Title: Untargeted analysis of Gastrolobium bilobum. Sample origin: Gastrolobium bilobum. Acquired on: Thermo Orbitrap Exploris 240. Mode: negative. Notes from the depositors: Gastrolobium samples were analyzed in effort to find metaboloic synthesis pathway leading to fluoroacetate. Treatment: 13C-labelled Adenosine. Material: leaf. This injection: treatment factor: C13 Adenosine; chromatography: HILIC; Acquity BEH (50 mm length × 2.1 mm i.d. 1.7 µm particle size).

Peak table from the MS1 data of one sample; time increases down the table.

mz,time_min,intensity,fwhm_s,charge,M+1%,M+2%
240.1606,0.25,2.0e5,1,-,-,-
213.9638,0.25,1.8e5,1,-,-,-
392.1929,0.25,1.6e5,1,-,-,-
504.0545,0.25,1.5e5,1,-,-,-
168.9634,0.25,1.3e5,1,-,-,-
283.1105,0.25,1.2e5,1,-,-,-
289.1656,0.25,1.2e5,1,-,-,-
271.0010,0.25,1.1e5,1,-,-,-
353.1607,0.25,9.7e4,1,-,-,-
179.0713,0.25,7.0e4,1,-,-,-
256.1126,0.26,3.9e5,1,-,-,-
426.1351,0.26,2.6e5,1,-,-,-
189.0769,0.26,2.4e5,1,-,-,-
293.1396,0.26,1.6e5,1,-,-,-
428.1903,0.26,1.2e5,1,-,-,-
285.1345,0.26,1.0e5,2,-,-,-
281.1413,0.26,8.3e4,1,-,-,-
251.0158,0.26,8.2e4,1,-,-,-
226.1449,0.26,8.0e4,1,-,-,-
443.1902,0.26,7.7e4,1,-,-,-
383.2066,0.26,7.6e4,1,-,-,-
460.1278,0.26,6.5e4,1,-,-,-
199.0612,0.26,5.5e4,2,-,-,-
361.2233,0.26,3.1e5,1,1,25,-
275.1501,0.26,1.8e5,1,-,-,-
271.1551,0.26,1.2e5,1,-,-,-
364.1612,0.26,1.0e5,1,-,-,-
367.1765,0.26,7.2e4,1,-,-,-
279.1603,0.26,7.0e4,1,-,-,-
207.1390,0.26,5.2e4,1,-,-,-
225.1132,0.26,6.2e5,1,-,-,-
245.0966,0.26,6.2e5,1,-,-,-
334.0782,0.26,5.9e5,1,-,-,-
287.0226,0.26,4.6e5,1,-,-,-
272.0753,0.26,3.8e5,1,-,-,-
325.1295,0.26,3.4e5,1,-,-,-
179.0350,0.26,3.2e5,1,-,-,-
270.0201,0.26,2.9e5,1,-,-,-
357.1919,0.26,2.6e5,1,-,-,-
371.1710,0.26,2.5e5,1,-,-,-
